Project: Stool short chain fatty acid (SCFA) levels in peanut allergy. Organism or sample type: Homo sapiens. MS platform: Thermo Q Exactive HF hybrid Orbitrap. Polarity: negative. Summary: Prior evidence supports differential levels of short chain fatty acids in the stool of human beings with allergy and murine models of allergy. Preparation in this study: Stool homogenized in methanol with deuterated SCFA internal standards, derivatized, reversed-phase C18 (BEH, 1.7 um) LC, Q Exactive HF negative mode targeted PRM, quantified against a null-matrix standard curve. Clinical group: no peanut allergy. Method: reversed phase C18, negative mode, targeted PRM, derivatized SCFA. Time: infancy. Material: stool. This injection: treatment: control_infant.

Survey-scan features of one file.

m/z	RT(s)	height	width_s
230.0781	251	1.2e4	7
219.9342	251	1.1e4	3
164.8947	252	1.4e4	2
259.9162	252	1.2e4	2
253.8607	252	1.2e4	6
174.9142	252	1.0e4	1
211.8305	252	1.6e4	12
204.0521	252	1.0e4	2
159.8592	252	1.4e4	10
236.8777	252	1.2e4	7
207.0518	253	2.5e4	2
216.9091	253	1.9e4	32
213.8872	253	1.6e4	15
216.8531	253	1.5e4	5
228.9633	253	1.3e4	10
153.9324	253	1.2e4	11
183.0671	254	1.3e4	2
194.9049	254	9.8e3	2
246.8864	254	2.0e4	21
174.8643	254	1.3e4	2
244.8505	254	1.5e4	15
204.9367	254	1.3e4	9
209.0175	254	1.2e4	1
255.8666	255	1.9e4	20
335.8913	255	1.3e4	4
200.0937	255	1.4e4	7
333.0957	255	1.1e4	4
232.9263	255	1.1e4	3
303.0849	255	1.6e4	5
261.0742	255	1.4e4	3
186.0434	256	1.0e4	2
164.9341	256	1.0e4	3
193.8150	256	2.4e4	26
179.8412	256	2.3e4	21
257.8637	256	1.7e4	18
254.8436	256	1.4e4	2
265.8956	256	1.4e4	7
157.0111	256	1.6e4	10
322.8868	257	2.0e4	20
180.9119	257	1.4e4	3
